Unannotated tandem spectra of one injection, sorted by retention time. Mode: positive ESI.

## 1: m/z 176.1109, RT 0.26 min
70.0713;100 / 113.0753;54 / 159.0812;11 / 116.0759;9
130.1016;6 / 71.0754;4 / 98.0648;4 / 114.0596;4

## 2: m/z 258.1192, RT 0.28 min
125.0043;100 / 184.0773;81 / 104.1117;67 / 86.1017;48
147.0175;29 / 98.9899;16 / 110.0758;15 / 84.0869;13
129.0079;13 / 161.0328;12

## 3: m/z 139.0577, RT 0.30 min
93.0499;100 / 121.0438;54 / 139.0546;15 / 95.0649;12
66.0411;7 / 137.0500;7 / 81.0516;7 / 122.0477;6
110.0402;6 / 94.0536;5

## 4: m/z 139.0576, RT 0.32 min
93.0495;100 / 121.0436;54 / 95.0660;12 / 137.0506;12
139.0549;11 / 81.0509;10 / 66.0405;8 / 122.0481;6
119.0393;5 / 110.0394;4

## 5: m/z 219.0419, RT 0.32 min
147.0181;100 / 119.0234;99 / 101.0128;73 / 129.0073;69
161.0330;39 / 131.0234;39 / 143.0230;37 / 137.0338;31
149.0173;19 / 162.9987;19

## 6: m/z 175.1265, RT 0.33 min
70.0711;100 / 113.0751;21 / 84.9657;18 / 130.1009;15
98.9807;12 / 149.0353;9 / 84.0869;9 / 116.0738;9
98.0644;9 / 72.0871;7

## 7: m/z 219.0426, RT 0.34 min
147.0179;100 / 119.0234;93 / 129.0077;69 / 101.0131;57
131.0230;31 / 143.0232;31 / 137.0339;31 / 161.0338;31
149.0154;19 / 113.0125;17

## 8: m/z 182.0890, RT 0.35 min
91.0592;100 / 136.0800;79 / 119.0532;62 / 123.0486;53
95.0539;48 / 107.0538;20 / 149.0333;11 / 131.0231;11
105.0498;10 / 118.0702;10

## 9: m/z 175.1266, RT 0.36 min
70.0711;100 / 113.0752;27 / 84.9652;21 / 84.0867;20
149.0347;16 / 130.1002;15 / 119.0234;12 / 116.0747;12
105.0077;10 / 114.0583;10

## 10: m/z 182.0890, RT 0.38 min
91.0595;100 / 119.0535;72 / 136.0799;71 / 123.0482;50
95.0541;40 / 107.0541;20 / 105.0496;13 / 131.0233;9
147.0482;9 / 149.0336;8

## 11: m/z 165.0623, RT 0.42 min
95.0540;100 / 84.9647;69 / 105.0494;57 / 91.0600;49
119.0536;38 / 77.0442;32 / 123.0491;23 / 102.9737;23
119.0232;18 / 124.0550;14

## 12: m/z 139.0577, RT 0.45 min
93.0497;100 / 121.0441;59 / 137.0502;26 / 110.0397;14
119.0400;13 / 139.0540;13 / 95.0654;12 / 94.0524;7
66.0396;5 / 122.0483;5

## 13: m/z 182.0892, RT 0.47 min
91.0592;100 / 136.0801;58 / 119.0537;54 / 123.0487;45
95.0541;38 / 107.0535;19 / 105.0495;11 / 147.0480;7
118.0694;6 / 92.0625;6

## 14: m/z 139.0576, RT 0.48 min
93.0497;100 / 121.0439;63 / 137.0501;42 / 119.0398;24
110.0392;23 / 139.0547;14 / 95.0648;10 / 94.0493;7
66.0398;5 / 92.0299;5

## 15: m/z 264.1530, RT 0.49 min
132.1061;100 / 86.1017;98 / 137.0500;36 / 200.1317;32
87.1049;11 / 133.1095;10 / 182.1217;8 / 131.0635;8
228.1259;8 / 122.0758;7

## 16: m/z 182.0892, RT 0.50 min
91.0594;100 / 136.0802;60 / 119.0537;58 / 95.0541;47
123.0485;43 / 107.0542;19 / 105.0495;12 / 147.0484;8
118.0699;8 / 92.0628;5

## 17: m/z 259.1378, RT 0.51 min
86.1014;100 / 84.0864;99 / 132.1056;70 / 213.1270;46
195.1166;44 / 130.0528;23 / 170.0855;23 / 231.0376;20
84.0505;19 / 114.0595;18

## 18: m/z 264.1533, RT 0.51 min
132.1062;100 / 86.1016;85 / 200.1315;37 / 137.0499;24
133.1098;8 / 131.0618;6 / 246.1350;5 / 87.1046;5
228.1259;5 / 182.1215;5

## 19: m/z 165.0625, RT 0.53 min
95.0543;100 / 105.0492;47 / 91.0596;44 / 123.0490;36
119.0540;33 / 77.0438;15 / 103.0582;12 / 149.0502;11
84.9647;11 / 124.0534;10

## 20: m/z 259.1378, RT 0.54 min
84.0864;100 / 86.1018;69 / 195.1174;46 / 132.1066;37
213.1271;33 / 170.0840;16 / 149.0342;16 / 168.1058;13
142.0550;12 / 130.0531;12

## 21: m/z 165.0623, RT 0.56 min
95.0542;100 / 105.0492;52 / 91.0595;41 / 119.0541;39
123.0490;38 / 77.0445;22 / 84.9646;11 / 103.0588;9
124.0537;8 / 149.0493;7

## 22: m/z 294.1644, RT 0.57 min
230.1412;100 / 132.1071;43 / 86.1024;34 / 212.1331;32
222.0272;32 / 258.1368;30 / 138.0595;27 / 276.1475;25
88.0443;22 / 161.0719;17

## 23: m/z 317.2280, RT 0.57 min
137.0508;100 / 143.1228;67 / 184.0679;64 / 136.0797;44
110.0755;38 / 86.1013;38 / 130.0911;35 / 165.0589;34
147.1165;25 / 182.0844;23

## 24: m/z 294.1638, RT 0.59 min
230.1427;100 / 222.0273;48 / 86.1022;44 / 258.1361;37
212.1339;35 / 132.1071;28 / 161.0723;27 / 196.0501;22
250.0217;22 / 276.1462;17

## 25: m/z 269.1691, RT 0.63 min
137.0502;100 / 110.0763;79 / 152.0617;30 / 136.0667;13
83.0661;10 / 153.0454;9 / 138.0529;7 / 93.0502;7
110.0390;6 / 153.0626;6

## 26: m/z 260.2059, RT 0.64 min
84.0866;100 / 86.1018;91 / 132.1069;68 / 130.0547;29
195.1157;22 / 130.0902;17 / 213.1257;16 / 125.0042;15
170.0842;13 / 112.0556;10

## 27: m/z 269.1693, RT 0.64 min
137.0500;100 / 110.0759;90 / 152.0609;38 / 136.0669;17
166.1023;13 / 153.0455;10 / 84.0849;10 / 156.0811;7
83.0652;7 / 93.0496;7

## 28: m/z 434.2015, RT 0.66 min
169.1013;100 / 201.0725;61 / 323.1579;38 / 392.1838;33
127.0909;32 / 257.2016;24 / 147.1175;24 / 416.1757;24
306.1357;22 / 137.0500;22

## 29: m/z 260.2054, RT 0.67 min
84.0861;100 / 86.1018;43 / 130.0544;26 / 130.0915;20
200.1320;18 / 195.1180;17 / 132.1064;17 / 112.0552;13
125.0042;10 / 147.1164;10

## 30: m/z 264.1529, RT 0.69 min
200.1322;100 / 131.0617;23 / 182.1210;21 / 228.1258;20
87.0367;13 / 86.1013;12 / 201.1352;10 / 246.1369;9
98.1014;9 / 137.1116;9

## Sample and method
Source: Mus musculus
Mass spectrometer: impact
Sample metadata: health: healthy; method: LC-MS C18 positive ESI, maXis Impact; time: day 17 post-infection; infection phase: post; material: feces; treatment: uninfected control; latitude and longitude as deposited: 32.84 N, 117.26 W; extract: 50% methanol
MassIVE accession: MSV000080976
